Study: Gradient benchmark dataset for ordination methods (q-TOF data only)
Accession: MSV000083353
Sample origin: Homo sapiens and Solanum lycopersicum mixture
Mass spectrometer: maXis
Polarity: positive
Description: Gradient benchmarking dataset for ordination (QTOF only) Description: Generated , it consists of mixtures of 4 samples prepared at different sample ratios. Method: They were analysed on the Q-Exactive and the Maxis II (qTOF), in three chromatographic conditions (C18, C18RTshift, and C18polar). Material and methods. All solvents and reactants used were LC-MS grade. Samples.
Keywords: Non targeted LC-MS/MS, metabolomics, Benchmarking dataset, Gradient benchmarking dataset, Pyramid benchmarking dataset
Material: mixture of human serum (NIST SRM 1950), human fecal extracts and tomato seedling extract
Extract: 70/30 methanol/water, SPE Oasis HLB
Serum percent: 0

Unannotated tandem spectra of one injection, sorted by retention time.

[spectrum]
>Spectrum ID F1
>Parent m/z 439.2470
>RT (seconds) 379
mz 95.088 intens 92
mz 98.980 intens 88
mz 121.102 intens 42
mz 131.089 intens 40
mz 133.100 intens 51
mz 134.999 intens 44
mz 147.110 intens 60
mz 149.133 intens 44
mz 155.011 intens 106
mz 162.077 intens 39
mz 179.986 intens 42
mz 185.132 intens 47
mz 189.054 intens 44
mz 190.068 intens 40
mz 215.175 intens 39
mz 241.193 intens 46
mz 255.214 intens 85
mz 268.264 intens 200
mz 273.216 intens 39
mz 285.239 intens 63
mz 299.257 intens 999
mz 300.259 intens 148
mz 319.199 intens 80
mz 337.201 intens 44
mz 383.324 intens 38
mz 436.273 intens 57
mz 437.188 intens 77
mz 437.284 intens 99

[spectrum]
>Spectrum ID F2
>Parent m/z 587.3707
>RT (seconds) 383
mz 83.086 intens 61
mz 85.031 intens 112
mz 104.058 intens 60
mz 107.084 intens 66
mz 123.040 intens 73
mz 130.055 intens 87
mz 130.084 intens 75
mz 135.044 intens 75
mz 137.058 intens 96
mz 137.130 intens 71
mz 169.068 intens 78
mz 204.086 intens 62
mz 213.159 intens 62
mz 255.117 intens 65
mz 255.148 intens 81
mz 263.237 intens 126
mz 283.118 intens 78
mz 296.254 intens 91
mz 342.254 intens 61
mz 345.147 intens 90
mz 346.146 intens 85
mz 365.269 intens 236
mz 440.272 intens 82
mz 483.210 intens 74
mz 511.306 intens 106
mz 529.313 intens 68
mz 558.014 intens 242
mz 587.369 intens 999

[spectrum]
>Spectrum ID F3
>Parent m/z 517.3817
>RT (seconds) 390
mz 144.081 intens 38
mz 149.137 intens 39
mz 184.072 intens 62
mz 197.079 intens 33
mz 215.114 intens 26
mz 246.989 intens 36
mz 270.091 intens 25
mz 273.112 intens 27
mz 299.101 intens 26
mz 304.257 intens 23
mz 316.730 intens 25
mz 318.203 intens 25
mz 356.305 intens 36
mz 435.184 intens 23
mz 457.239 intens 42
mz 481.395 intens 28
mz 487.343 intens 33
mz 487.380 intens 117
mz 488.370 intens 59
mz 515.283 intens 34
mz 515.367 intens 216
mz 517.385 intens 999

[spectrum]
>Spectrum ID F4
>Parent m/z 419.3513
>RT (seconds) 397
mz 107.085 intens 23
mz 110.072 intens 26
mz 121.099 intens 18
mz 135.118 intens 25
mz 147.117 intens 26
mz 149.129 intens 16
mz 151.077 intens 21
mz 161.132 intens 26
mz 201.078 intens 20
mz 201.167 intens 16
mz 215.178 intens 23
mz 242.109 intens 74
mz 252.185 intens 20
mz 253.116 intens 18
mz 254.106 intens 18
mz 255.212 intens 18
mz 256.124 intens 82
mz 257.132 intens 17
mz 270.083 intens 19
mz 270.140 intens 999
mz 271.146 intens 36
mz 282.137 intens 31
mz 284.156 intens 268
mz 300.115 intens 19
mz 328.142 intens 39
mz 342.163 intens 97
mz 344.176 intens 130
mz 383.331 intens 15

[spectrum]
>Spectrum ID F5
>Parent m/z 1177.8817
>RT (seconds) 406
mz 215.178 intens 11
mz 339.267 intens 61
mz 340.270 intens 14
mz 357.278 intens 999
mz 358.282 intens 248
mz 359.285 intens 28
mz 375.289 intens 153
mz 376.292 intens 40
mz 393.298 intens 14
mz 767.584 intens 19
mz 785.592 intens 94
mz 786.596 intens 45
mz 787.596 intens 11

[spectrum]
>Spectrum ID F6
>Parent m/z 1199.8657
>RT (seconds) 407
mz 415.281 intens 999
mz 416.285 intens 258
mz 417.288 intens 36
mz 433.293 intens 72
mz 434.296 intens 19
mz 456.308 intens 10
mz 807.574 intens 104
mz 808.577 intens 49
mz 809.583 intens 13

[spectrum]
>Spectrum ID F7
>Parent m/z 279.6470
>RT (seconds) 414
mz 86.095 intens 84
mz 98.983 intens 37
mz 104.108 intens 419
mz 105.112 intens 64
mz 112.992 intens 142
mz 118.921 intens 139
mz 125.000 intens 246
mz 126.004 intens 39
mz 131.000 intens 166
mz 133.100 intens 40
mz 136.931 intens 266
mz 149.014 intens 70
mz 154.940 intens 176
mz 162.947 intens 199
mz 163.019 intens 47
mz 166.059 intens 85
mz 172.951 intens 123
mz 180.957 intens 185
mz 184.074 intens 999
mz 185.076 intens 60
mz 190.962 intens 318
mz 192.958 intens 169
mz 196.954 intens 54
mz 198.967 intens 180
mz 210.967 intens 95
mz 214.963 intens 61
mz 216.978 intens 448
mz 228.978 intens 176

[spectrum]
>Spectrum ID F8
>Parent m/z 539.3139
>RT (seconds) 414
mz 86.100 intens 43
mz 93.072 intens 21
mz 95.084 intens 26
mz 104.107 intens 545
mz 105.110 intens 28
mz 109.100 intens 28
mz 125.000 intens 27
mz 146.982 intens 231
mz 162.947 intens 25
mz 176.994 intens 26
mz 184.072 intens 175
mz 216.980 intens 44
mz 240.099 intens 101
mz 319.192 intens 34
mz 334.960 intens 21
mz 337.205 intens 93
mz 337.274 intens 173
mz 338.283 intens 40
mz 359.251 intens 21
mz 439.215 intens 42
mz 455.195 intens 26
mz 473.200 intens 127
mz 474.205 intens 24
mz 483.248 intens 999
mz 484.256 intens 38
mz 502.255 intens 29
mz 502.332 intens 135
mz 503.320 intens 24

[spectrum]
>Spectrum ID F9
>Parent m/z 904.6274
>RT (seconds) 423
mz 155.009 intens 37
mz 173.019 intens 19
mz 180.040 intens 14
mz 184.071 intens 10
mz 198.049 intens 18
mz 213.165 intens 12
mz 216.062 intens 84
mz 241.189 intens 11
mz 282.280 intens 37
mz 283.286 intens 21
mz 313.273 intens 999
mz 314.275 intens 189
mz 315.275 intens 13
mz 316.279 intens 10
mz 393.241 intens 120
mz 394.234 intens 12
mz 397.309 intens 97
mz 398.312 intens 53
mz 415.325 intens 36
mz 416.327 intens 17
mz 436.281 intens 244
mz 437.194 intens 18
mz 437.284 intens 56
mz 438.294 intens 14
mz 454.293 intens 812
mz 455.295 intens 171
mz 456.298 intens 24
mz 473.323 intens 19

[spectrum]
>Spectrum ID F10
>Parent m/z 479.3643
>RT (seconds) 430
mz 95.088 intens 47
mz 115.057 intens 26
mz 117.060 intens 29
mz 121.106 intens 30
mz 137.097 intens 27
mz 142.088 intens 182
mz 144.080 intens 999
mz 145.083 intens 160
mz 149.100 intens 32
mz 151.078 intens 45
mz 164.079 intens 33
mz 165.091 intens 465
mz 166.096 intens 134
mz 177.089 intens 33
mz 189.165 intens 29
mz 203.107 intens 74
mz 205.124 intens 146
mz 206.122 intens 29
mz 217.200 intens 28
mz 336.289 intens 64
mz 339.290 intens 102
mz 348.288 intens 381
mz 349.242 intens 30
mz 349.289 intens 144
mz 384.323 intens 32
mz 429.381 intens 57
mz 442.341 intens 32
mz 479.365 intens 27

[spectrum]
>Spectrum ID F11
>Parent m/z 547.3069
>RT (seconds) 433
mz 135.116 intens 75
mz 147.116 intens 56
mz 149.132 intens 92
mz 154.047 intens 68
mz 164.151 intens 50
mz 175.148 intens 76
mz 189.161 intens 50
mz 199.148 intens 64
mz 201.164 intens 65
mz 215.180 intens 102
mz 229.162 intens 55
mz 236.090 intens 159
mz 295.240 intens 54
mz 321.264 intens 48
mz 330.173 intens 52
mz 339.268 intens 244
mz 340.269 intens 107
mz 384.292 intens 71
mz 492.312 intens 546
mz 493.313 intens 182
mz 504.273 intens 79
mz 520.268 intens 65
mz 522.290 intens 92
mz 523.285 intens 46
mz 530.261 intens 134
mz 532.302 intens 999
mz 533.307 intens 146
mz 538.286 intens 54

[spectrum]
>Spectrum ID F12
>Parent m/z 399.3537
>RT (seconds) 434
mz 109.099 intens 60
mz 111.123 intens 26
mz 116.073 intens 32
mz 117.961 intens 48
mz 127.146 intens 27
mz 135.081 intens 41
mz 144.100 intens 26
mz 147.113 intens 55
mz 151.118 intens 28
mz 161.135 intens 29
mz 175.103 intens 63
mz 175.151 intens 52
mz 177.132 intens 29
mz 177.976 intens 27
mz 187.147 intens 46
mz 189.126 intens 46
mz 209.132 intens 39
mz 210.919 intens 33
mz 217.188 intens 26
mz 237.004 intens 30
mz 247.927 intens 29
mz 257.218 intens 31
mz 295.137 intens 25
mz 296.292 intens 999
mz 297.298 intens 197
mz 311.184 intens 34
mz 329.967 intens 29
mz 397.287 intens 28

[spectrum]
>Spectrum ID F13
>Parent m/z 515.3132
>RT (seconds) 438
mz 104.107 intens 379
mz 105.112 intens 28
mz 109.102 intens 18
mz 146.983 intens 190
mz 163.016 intens 24
mz 176.993 intens 17
mz 181.025 intens 17
mz 184.073 intens 79
mz 198.965 intens 51
mz 216.978 intens 59
mz 240.100 intens 37
mz 254.996 intens 17
mz 257.246 intens 25
mz 313.203 intens 20
mz 313.274 intens 324
mz 314.279 intens 22
mz 334.958 intens 24
mz 431.192 intens 21
mz 437.206 intens 25
mz 449.199 intens 41
mz 459.247 intens 999
mz 460.251 intens 37
mz 478.261 intens 25
mz 478.332 intens 96
mz 479.323 intens 28
mz 486.403 intens 36
mz 513.316 intens 20
mz 513.349 intens 19

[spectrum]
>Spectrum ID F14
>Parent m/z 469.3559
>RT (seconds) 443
mz 98.976 intens 72
mz 133.105 intens 71
mz 135.116 intens 70
mz 137.061 intens 64
mz 155.071 intens 83
mz 157.106 intens 62
mz 160.034 intens 107
mz 173.013 intens 92
mz 177.092 intens 60
mz 178.049 intens 393
mz 178.966 intens 63
mz 187.977 intens 216
mz 196.061 intens 999
mz 202.965 intens 65
mz 205.988 intens 59
mz 225.115 intens 59
mz 233.152 intens 77
mz 242.120 intens 67
mz 249.157 intens 87
mz 267.163 intens 158
mz 271.142 intens 58
mz 295.154 intens 82
mz 325.200 intens 74
mz 327.258 intens 89
mz 343.192 intens 60
mz 354.242 intens 65
mz 372.259 intens 70
mz 385.225 intens 119

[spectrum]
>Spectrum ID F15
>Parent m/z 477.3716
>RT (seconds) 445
mz 109.105 intens 43
mz 111.115 intens 21
mz 114.064 intens 25
mz 121.100 intens 29
mz 149.098 intens 37
mz 149.131 intens 43
mz 155.012 intens 40
mz 165.092 intens 127
mz 203.110 intens 27
mz 209.154 intens 20
mz 216.062 intens 28
mz 229.120 intens 20
mz 247.241 intens 19
mz 265.253 intens 48
mz 308.294 intens 206
mz 326.283 intens 23
mz 339.288 intens 999
mz 340.287 intens 58
mz 364.302 intens 26
mz 381.324 intens 204
mz 382.323 intens 81
mz 399.332 intens 66
mz 400.349 intens 30
mz 419.280 intens 19
mz 445.341 intens 28
mz 446.349 intens 42
mz 475.215 intens 26
mz 475.352 intens 21

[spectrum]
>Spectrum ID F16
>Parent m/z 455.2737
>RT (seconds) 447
mz 98.984 intens 528
mz 105.073 intens 47
mz 109.099 intens 52
mz 133.101 intens 48
mz 135.114 intens 50
mz 142.087 intens 111
mz 144.080 intens 200
mz 147.114 intens 69
mz 151.075 intens 52
mz 155.010 intens 999
mz 156.013 intens 62
mz 159.116 intens 65
mz 161.138 intens 63
mz 173.023 intens 80
mz 173.094 intens 48
mz 173.130 intens 62
mz 175.144 intens 65
mz 177.156 intens 51
mz 187.151 intens 89
mz 189.162 intens 143
mz 191.181 intens 138
mz 199.150 intens 84
mz 201.164 intens 219
mz 202.171 intens 65
mz 203.180 intens 90
mz 211.148 intens 75
mz 217.186 intens 52
mz 221.136 intens 54

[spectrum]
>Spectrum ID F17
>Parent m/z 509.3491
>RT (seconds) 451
mz 95.086 intens 77
mz 98.974 intens 231
mz 109.100 intens 194
mz 116.983 intens 134
mz 134.995 intens 202
mz 158.997 intens 101
mz 165.090 intens 214
mz 177.007 intens 137
mz 192.108 intens 145
mz 201.112 intens 142
mz 265.150 intens 292
mz 283.153 intens 87
mz 305.180 intens 321
mz 307.157 intens 999
mz 308.160 intens 206
mz 323.190 intens 455
mz 324.192 intens 83
mz 325.167 intens 365
mz 327.290 intens 98
mz 341.199 intens 76
mz 346.223 intens 174
mz 347.191 intens 379
mz 348.193 intens 103
mz 365.201 intens 613
mz 366.200 intens 188
mz 407.207 intens 84
mz 425.221 intens 371
mz 426.219 intens 101

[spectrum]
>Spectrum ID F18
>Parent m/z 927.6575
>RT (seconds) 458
mz 317.177 intens 189
mz 318.182 intens 40
mz 332.142 intens 33
mz 333.150 intens 10
mz 335.188 intens 999
mz 336.191 intens 164
mz 337.193 intens 23
mz 353.199 intens 686
mz 354.203 intens 126
mz 355.204 intens 26
mz 358.206 intens 28
mz 371.210 intens 121
mz 372.214 intens 22
mz 376.215 intens 20
mz 595.403 intens 294
mz 596.405 intens 131
mz 597.407 intens 26
mz 613.414 intens 147
mz 614.419 intens 65
mz 615.414 intens 18
mz 631.424 intens 109
mz 632.429 intens 49
mz 633.433 intens 12

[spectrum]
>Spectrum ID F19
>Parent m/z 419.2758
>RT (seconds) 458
mz 105.072 intens 71
mz 107.088 intens 58
mz 118.047 intens 49
mz 135.081 intens 90
mz 145.011 intens 53
mz 149.094 intens 66
mz 151.078 intens 147
mz 156.093 intens 50
mz 163.077 intens 58
mz 175.112 intens 48
mz 177.088 intens 47
mz 179.032 intens 64
mz 184.074 intens 50
mz 191.107 intens 243
mz 205.123 intens 59
mz 215.184 intens 52
mz 317.178 intens 179
mz 317.244 intens 52
mz 318.183 intens 49
mz 335.190 intens 801
mz 336.187 intens 126
mz 339.225 intens 58
mz 353.201 intens 337
mz 355.197 intens 52
mz 359.254 intens 81
mz 359.319 intens 47
mz 417.266 intens 135
mz 419.275 intens 999

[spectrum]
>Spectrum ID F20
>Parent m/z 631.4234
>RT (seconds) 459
mz 317.177 intens 248
mz 318.177 intens 32
mz 319.228 intens 25
mz 333.155 intens 12
mz 334.149 intens 11
mz 335.188 intens 999
mz 336.130 intens 10
mz 336.191 intens 226
mz 337.195 intens 39
mz 339.141 intens 14
mz 353.200 intens 481
mz 354.199 intens 73
mz 355.204 intens 11
mz 358.206 intens 31
mz 367.161 intens 16
mz 371.213 intens 14
mz 376.213 intens 15
mz 595.403 intens 10

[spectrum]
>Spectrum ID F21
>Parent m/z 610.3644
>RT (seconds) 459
mz 165.970 intens 100
mz 277.088 intens 124
mz 282.102 intens 88
mz 289.089 intens 185
mz 293.180 intens 85
mz 301.089 intens 100
mz 311.186 intens 345
mz 312.189 intens 85
mz 313.092 intens 96
mz 315.107 intens 134
mz 317.178 intens 110
mz 319.228 intens 84
mz 329.201 intens 301
mz 330.134 intens 170
mz 331.131 intens 93
mz 332.142 intens 999
mz 333.142 intens 135
mz 334.158 intens 131
mz 335.188 intens 525
mz 336.191 intens 168
mz 350.138 intens 98
mz 353.202 intens 114
mz 467.255 intens 117
mz 521.268 intens 111
mz 522.258 intens 97
mz 539.277 intens 98
mz 607.408 intens 88
mz 610.365 intens 94

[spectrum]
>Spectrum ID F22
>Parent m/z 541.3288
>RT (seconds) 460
mz 86.095 intens 14
mz 104.107 intens 363
mz 146.982 intens 158
mz 161.106 intens 18
mz 165.092 intens 18
mz 184.071 intens 67
mz 216.977 intens 34
mz 228.979 intens 12
mz 240.098 intens 29
mz 258.043 intens 11
mz 321.212 intens 11
mz 334.962 intens 14
mz 339.224 intens 21
mz 339.289 intens 227
mz 340.293 intens 16
mz 441.238 intens 38
mz 444.354 intens 28
mz 475.211 intens 60
mz 476.215 intens 20
mz 485.263 intens 999
mz 486.267 intens 78
mz 501.228 intens 18
mz 504.272 intens 26
mz 504.343 intens 71
mz 505.346 intens 24
mz 539.315 intens 29
mz 539.379 intens 16
mz 541.331 intens 13

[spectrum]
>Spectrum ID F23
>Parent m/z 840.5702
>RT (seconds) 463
mz 86.097 intens 29
mz 104.107 intens 340
mz 105.108 intens 17
mz 146.983 intens 38
mz 184.072 intens 15
mz 313.266 intens 11
mz 339.287 intens 30
mz 433.246 intens 15
mz 485.263 intens 959
mz 486.267 intens 220
mz 487.271 intens 40
mz 504.346 intens 12
mz 522.355 intens 14
mz 544.338 intens 999
mz 545.340 intens 305
mz 546.346 intens 39

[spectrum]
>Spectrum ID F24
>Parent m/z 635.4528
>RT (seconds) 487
mz 134.058 intens 134
mz 145.103 intens 60
mz 152.072 intens 106
mz 180.100 intens 40
mz 209.128 intens 48
mz 222.080 intens 38
mz 243.094 intens 50
mz 259.066 intens 76
mz 259.123 intens 49
mz 261.102 intens 103
mz 271.122 intens 63
mz 276.007 intens 39
mz 319.196 intens 98
mz 320.196 intens 54
mz 321.241 intens 78
mz 333.171 intens 41
mz 335.213 intens 49
mz 335.243 intens 42
mz 337.202 intens 663
mz 338.208 intens 200
mz 339.199 intens 93
mz 355.215 intens 999
mz 356.116 intens 53
mz 356.215 intens 226
mz 357.225 intens 60
mz 373.229 intens 117
mz 374.230 intens 64
mz 633.370 intens 45

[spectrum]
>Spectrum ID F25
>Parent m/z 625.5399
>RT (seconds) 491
mz 95.086 intens 35
mz 109.101 intens 24
mz 121.101 intens 33
mz 133.102 intens 25
mz 135.116 intens 35
mz 147.116 intens 23
mz 161.131 intens 19
mz 259.241 intens 59
mz 277.250 intens 37
mz 289.942 intens 20
mz 295.262 intens 115
mz 296.265 intens 26
mz 317.208 intens 81
mz 331.954 intens 28
mz 393.970 intens 40
mz 413.973 intens 30
mz 415.973 intens 30
mz 455.988 intens 43
mz 475.994 intens 39
mz 477.989 intens 64
mz 478.988 intens 25
mz 540.007 intens 176
mz 541.009 intens 78
mz 558.019 intens 65
mz 559.017 intens 22
mz 622.029 intens 999
mz 623.032 intens 662
mz 624.035 intens 112

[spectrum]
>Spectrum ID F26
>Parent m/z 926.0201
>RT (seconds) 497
mz 143.119 intens 92
mz 171.112 intens 172
mz 183.150 intens 120
mz 203.138 intens 89
mz 211.142 intens 106
mz 242.149 intens 84
mz 260.152 intens 86
mz 270.185 intens 84
mz 274.082 intens 163
mz 341.215 intens 91
mz 343.141 intens 200
mz 359.224 intens 170
mz 371.140 intens 813
mz 372.140 intens 109
mz 456.229 intens 313
mz 483.293 intens 155
mz 484.221 intens 999
mz 485.222 intens 272
mz 497.309 intens 89
mz 597.309 intens 580
mz 598.311 intens 174
mz 668.341 intens 256
mz 669.340 intens 145
mz 683.405 intens 105
mz 739.371 intens 143
mz 740.379 intens 112
mz 810.429 intens 91
mz 825.474 intens 84

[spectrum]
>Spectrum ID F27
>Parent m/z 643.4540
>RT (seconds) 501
mz 135.117 intens 11
mz 155.071 intens 12
mz 278.116 intens 12
mz 317.208 intens 999
mz 318.210 intens 197
mz 319.224 intens 50
mz 320.258 intens 39
mz 337.206 intens 12
mz 347.164 intens 10
mz 349.147 intens 13
mz 349.235 intens 164
mz 350.239 intens 27
mz 521.266 intens 11
mz 539.274 intens 23
mz 561.395 intens 45
mz 562.397 intens 22

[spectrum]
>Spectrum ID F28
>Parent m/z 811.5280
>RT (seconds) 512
mz 173.138 intens 10
mz 184.074 intens 103
mz 185.074 intens 20
mz 301.140 intens 20
mz 315.234 intens 28
mz 317.243 intens 16
mz 339.237 intens 13
mz 357.221 intens 11
mz 357.257 intens 13
mz 361.167 intens 13
mz 395.285 intens 14
mz 415.246 intens 12
mz 417.261 intens 999
mz 418.262 intens 210
mz 419.266 intens 33
mz 468.242 intens 10
mz 494.315 intens 17
mz 512.334 intens 14
mz 513.345 intens 12

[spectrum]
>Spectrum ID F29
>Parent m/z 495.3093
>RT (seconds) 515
mz 95.085 intens 25
mz 97.048 intens 19
mz 98.984 intens 215
mz 119.089 intens 18
mz 120.085 intens 19
mz 121.096 intens 18
mz 124.993 intens 19
mz 133.101 intens 22
mz 135.121 intens 27
mz 144.082 intens 23
mz 149.094 intens 37
mz 155.011 intens 999
mz 156.013 intens 52
mz 157.009 intens 18
mz 159.111 intens 24
mz 164.117 intens 19
mz 165.103 intens 25
mz 173.019 intens 114
mz 184.071 intens 64
mz 205.119 intens 17
mz 211.041 intens 22
mz 217.116 intens 17
mz 229.048 intens 76
mz 231.065 intens 17
mz 266.059 intens 18
mz 323.294 intens 18
mz 327.224 intens 19
mz 495.310 intens 24

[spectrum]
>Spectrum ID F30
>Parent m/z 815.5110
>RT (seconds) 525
mz 353.196 intens 10
mz 361.272 intens 6
mz 386.179 intens 5
mz 431.270 intens 7
mz 437.250 intens 5
mz 474.293 intens 6
mz 477.293 intens 14
mz 481.259 intens 18
mz 490.329 intens 34
mz 491.329 intens 8
mz 493.318 intens 5
mz 517.293 intens 12
mz 519.322 intens 8
mz 524.367 intens 6
mz 656.321 intens 5
mz 723.305 intens 5
mz 815.514 intens 999

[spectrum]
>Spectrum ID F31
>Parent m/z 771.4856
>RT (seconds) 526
mz 90.067 intens 5
mz 104.107 intens 5
mz 155.074 intens 5
mz 178.112 intens 5
mz 184.073 intens 18
mz 339.263 intens 5
mz 351.248 intens 62
mz 352.255 intens 22
mz 353.201 intens 6
mz 367.214 intens 10
mz 416.282 intens 6
mz 439.305 intens 5
mz 441.299 intens 9
mz 443.319 intens 13
mz 524.366 intens 7
mz 771.487 intens 999

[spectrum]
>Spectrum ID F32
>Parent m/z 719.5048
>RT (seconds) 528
mz 247.207 intens 15
mz 291.230 intens 13
mz 331.224 intens 35
mz 351.250 intens 326
mz 352.252 intens 74
mz 353.264 intens 35
mz 391.244 intens 999
mz 392.247 intens 247
mz 393.251 intens 32

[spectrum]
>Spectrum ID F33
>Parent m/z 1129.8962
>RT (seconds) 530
mz 135.117 intens 14
mz 149.132 intens 26
mz 163.149 intens 23
mz 169.122 intens 20
mz 177.163 intens 23
mz 181.121 intens 13
mz 191.179 intens 22
mz 195.138 intens 32
mz 203.180 intens 10
mz 205.194 intens 15
mz 209.153 intens 28
mz 217.195 intens 10
mz 223.169 intens 26
mz 231.210 intens 12
mz 235.169 intens 15
mz 237.184 intens 20
mz 245.226 intens 28
mz 249.184 intens 29
mz 263.200 intens 30
mz 277.216 intens 16
mz 323.273 intens 50
mz 324.276 intens 12
mz 341.283 intens 140
mz 342.286 intens 34
mz 359.294 intens 999
mz 360.297 intens 252
mz 361.300 intens 29
mz 699.571 intens 14

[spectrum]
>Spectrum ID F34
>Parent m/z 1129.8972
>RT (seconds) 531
mz 135.117 intens 16
mz 149.132 intens 31
mz 163.147 intens 27
mz 169.122 intens 23
mz 177.164 intens 28
mz 181.122 intens 13
mz 191.179 intens 20
mz 195.138 intens 33
mz 203.179 intens 11
mz 205.159 intens 11
mz 205.194 intens 17
mz 209.153 intens 29
mz 223.169 intens 29
mz 231.211 intens 13
mz 235.168 intens 14
mz 237.184 intens 19
mz 245.225 intens 27
mz 249.184 intens 32
mz 263.200 intens 29
mz 277.216 intens 18
mz 323.273 intens 49
mz 324.277 intens 12
mz 341.283 intens 142
mz 342.287 intens 35
mz 359.294 intens 999
mz 360.297 intens 242
mz 361.300 intens 28
mz 699.569 intens 14

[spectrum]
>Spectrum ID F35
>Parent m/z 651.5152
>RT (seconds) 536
mz 323.255 intens 115
mz 324.257 intens 21
mz 336.175 intens 29
mz 337.270 intens 68
mz 338.274 intens 19
mz 351.250 intens 999
mz 352.253 intens 195
mz 353.255 intens 21

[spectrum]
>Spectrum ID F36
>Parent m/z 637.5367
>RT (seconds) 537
mz 321.209 intens 29
mz 323.255 intens 439
mz 324.258 intens 76
mz 337.270 intens 999
mz 338.274 intens 213
mz 339.220 intens 134
mz 339.277 intens 21
mz 340.223 intens 20
mz 357.230 intens 153
mz 358.233 intens 22
mz 375.240 intens 31

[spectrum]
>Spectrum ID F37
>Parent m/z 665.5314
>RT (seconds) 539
mz 259.060 intens 21
mz 335.184 intens 13
mz 336.181 intens 13
mz 337.190 intens 22
mz 337.270 intens 408
mz 338.194 intens 20
mz 338.274 intens 60
mz 339.219 intens 28
mz 345.180 intens 15
mz 346.182 intens 17
mz 347.175 intens 31
mz 349.167 intens 26
mz 349.273 intens 21
mz 351.169 intens 16
mz 351.250 intens 999
mz 352.193 intens 16
mz 352.252 intens 233
mz 353.255 intens 33
mz 354.193 intens 16
mz 355.192 intens 37
mz 356.200 intens 12
mz 357.226 intens 37
mz 365.188 intens 18
mz 367.185 intens 16
mz 368.200 intens 14
mz 369.204 intens 27
mz 370.174 intens 14
mz 375.244 intens 12

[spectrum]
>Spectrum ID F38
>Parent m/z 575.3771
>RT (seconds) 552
mz 147.118 intens 30
mz 161.138 intens 26
mz 165.087 intens 27
mz 177.116 intens 23
mz 199.137 intens 21
mz 243.225 intens 25
mz 269.102 intens 25
mz 311.226 intens 34
mz 333.221 intens 41
mz 339.271 intens 19
mz 356.245 intens 29
mz 356.757 intens 27
mz 359.255 intens 39
mz 359.292 intens 23
mz 375.207 intens 22
mz 475.226 intens 24
mz 517.374 intens 125
mz 518.386 intens 28
mz 572.013 intens 21
mz 575.376 intens 999

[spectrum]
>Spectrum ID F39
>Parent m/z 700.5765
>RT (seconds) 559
mz 190.129 intens 91
mz 199.135 intens 78
mz 351.273 intens 13
mz 359.256 intens 17
mz 360.278 intens 414
mz 360.780 intens 176
mz 361.281 intens 50
mz 361.783 intens 10
mz 363.286 intens 999
mz 364.290 intens 80
mz 380.791 intens 10

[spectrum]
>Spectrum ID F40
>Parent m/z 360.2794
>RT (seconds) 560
mz 91.055 intens 185
mz 95.086 intens 92
mz 98.975 intens 522
mz 105.072 intens 86
mz 107.084 intens 82
mz 109.102 intens 119
mz 116.986 intens 98
mz 123.116 intens 113
mz 134.996 intens 103
mz 135.114 intens 79
mz 151.115 intens 299
mz 160.119 intens 526
mz 162.113 intens 113
mz 166.118 intens 145
mz 169.125 intens 555
mz 172.120 intens 250
mz 175.126 intens 84
mz 178.130 intens 409
mz 181.124 intens 399
mz 190.130 intens 416
mz 199.137 intens 189
mz 229.111 intens 85
mz 268.297 intens 215
mz 303.199 intens 208
mz 321.210 intens 999
mz 322.210 intens 146
mz 323.213 intens 124
mz 339.219 intens 108

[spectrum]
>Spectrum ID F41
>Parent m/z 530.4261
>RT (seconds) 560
mz 98.975 intens 121
mz 121.104 intens 31
mz 133.100 intens 43
mz 134.996 intens 39
mz 135.117 intens 41
mz 160.118 intens 31
mz 161.131 intens 37
mz 169.121 intens 35
mz 172.121 intens 50
mz 178.131 intens 45
mz 181.124 intens 302
mz 187.141 intens 32
mz 188.112 intens 29
mz 190.131 intens 999
mz 191.132 intens 78
mz 199.135 intens 505
mz 208.141 intens 30
mz 303.196 intens 65
mz 321.210 intens 408
mz 322.213 intens 90
mz 339.216 intens 44
mz 360.279 intens 515
mz 360.777 intens 221
mz 361.237 intens 69
mz 361.285 intens 38
mz 379.250 intens 87
mz 473.294 intens 37
mz 497.420 intens 31

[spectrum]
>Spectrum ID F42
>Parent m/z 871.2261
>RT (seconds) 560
mz 190.129 intens 82
mz 199.134 intens 51
mz 351.272 intens 12
mz 358.261 intens 23
mz 358.762 intens 14
mz 360.279 intens 999
mz 360.780 intens 521
mz 361.280 intens 123
mz 361.784 intens 28
mz 362.274 intens 30
mz 379.249 intens 12
mz 380.791 intens 39
mz 381.297 intens 16
mz 530.427 intens 59
mz 530.930 intens 40
mz 531.431 intens 15
mz 532.303 intens 20
mz 533.303 intens 10

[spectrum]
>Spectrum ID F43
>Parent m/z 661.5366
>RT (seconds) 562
mz 321.239 intens 999
mz 322.242 intens 186
mz 323.247 intens 30
mz 355.214 intens 33
mz 363.286 intens 146
mz 364.289 intens 36

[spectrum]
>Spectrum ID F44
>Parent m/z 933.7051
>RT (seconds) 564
mz 337.204 intens 67
mz 338.208 intens 13
mz 355.214 intens 286
mz 356.219 intens 52
mz 373.225 intens 95
mz 374.228 intens 17
mz 619.477 intens 14
mz 635.455 intens 999
mz 636.458 intens 370
mz 637.461 intens 80
mz 638.463 intens 11

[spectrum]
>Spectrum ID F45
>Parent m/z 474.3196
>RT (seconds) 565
mz 104.049 intens 11
mz 132.044 intens 47
mz 134.060 intens 95
mz 135.033 intens 15
mz 153.042 intens 62
mz 160.039 intens 195
mz 161.041 intens 19
mz 178.049 intens 641
mz 179.052 intens 58
mz 196.060 intens 999
mz 197.063 intens 91
mz 198.064 intens 14
mz 355.215 intens 32
mz 373.224 intens 10

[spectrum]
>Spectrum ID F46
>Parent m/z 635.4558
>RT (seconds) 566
mz 123.045 intens 17
mz 135.116 intens 14
mz 141.128 intens 24
mz 163.038 intens 18
mz 184.074 intens 27
mz 297.070 intens 13
mz 299.256 intens 53
mz 321.239 intens 672
mz 322.243 intens 145
mz 335.219 intens 14
mz 337.108 intens 13
mz 337.203 intens 195
mz 337.268 intens 49
mz 338.208 intens 45
mz 355.215 intens 999
mz 356.175 intens 14
mz 356.221 intens 126
mz 357.213 intens 29
mz 371.191 intens 15
mz 373.183 intens 22
mz 373.226 intens 279
mz 374.228 intens 63
mz 378.230 intens 33
mz 423.292 intens 36
mz 424.293 intens 15
mz 575.330 intens 20
mz 633.383 intens 18
mz 635.457 intens 149

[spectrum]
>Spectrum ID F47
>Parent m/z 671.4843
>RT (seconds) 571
mz 113.058 intens 11
mz 125.020 intens 22
mz 291.236 intens 12
mz 321.238 intens 144
mz 322.240 intens 31
mz 355.210 intens 12
mz 373.234 intens 999
mz 374.237 intens 245
mz 375.242 intens 21

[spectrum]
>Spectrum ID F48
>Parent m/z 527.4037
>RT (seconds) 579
mz 95.085 intens 21
mz 98.976 intens 205
mz 109.102 intens 36
mz 116.985 intens 62
mz 134.997 intens 24
mz 135.116 intens 19
mz 149.131 intens 21
mz 163.148 intens 15
mz 168.117 intens 22
mz 177.125 intens 34
mz 180.115 intens 18
mz 189.121 intens 999
mz 190.125 intens 19
mz 191.116 intens 16
mz 198.127 intens 686
mz 199.129 intens 29
mz 207.136 intens 17
mz 210.137 intens 29
mz 261.254 intens 22
mz 267.129 intens 17
mz 321.280 intens 64
mz 335.225 intens 70
mz 358.263 intens 473
mz 358.764 intens 238
mz 359.221 intens 17
mz 359.266 intens 60
mz 377.235 intens 337
mz 378.238 intens 65

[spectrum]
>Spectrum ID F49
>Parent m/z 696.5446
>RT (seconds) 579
mz 98.976 intens 13
mz 189.122 intens 223
mz 198.127 intens 296
mz 199.129 intens 12
mz 207.133 intens 13
mz 321.277 intens 10
mz 358.262 intens 999
mz 358.764 intens 444
mz 359.265 intens 120
mz 359.767 intens 24
mz 360.260 intens 18
mz 361.270 intens 875
mz 362.274 intens 73
mz 377.236 intens 84
mz 378.239 intens 19

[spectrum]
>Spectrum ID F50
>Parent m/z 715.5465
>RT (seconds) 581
mz 321.277 intens 18
mz 358.263 intens 14
mz 361.270 intens 583
mz 362.274 intens 128
mz 363.276 intens 18
mz 366.261 intens 17
mz 366.762 intens 11
mz 367.252 intens 10
mz 377.265 intens 999
mz 378.269 intens 223
mz 379.271 intens 27
mz 393.203 intens 10
mz 395.207 intens 25
mz 397.204 intens 11

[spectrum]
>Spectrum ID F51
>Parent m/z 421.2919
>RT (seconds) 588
mz 98.974 intens 86
mz 105.071 intens 60
mz 107.085 intens 105
mz 119.086 intens 69
mz 133.101 intens 90
mz 137.060 intens 86
mz 138.061 intens 68
mz 143.084 intens 68
mz 149.095 intens 64
mz 165.091 intens 47
mz 185.131 intens 59
mz 189.123 intens 64
mz 203.180 intens 64
mz 217.188 intens 68
mz 222.066 intens 50
mz 246.069 intens 51
mz 257.222 intens 57
mz 285.249 intens 52
mz 319.261 intens 93
mz 321.267 intens 50
mz 345.208 intens 49
mz 377.231 intens 83
mz 385.303 intens 50
mz 419.304 intens 102
mz 421.291 intens 999
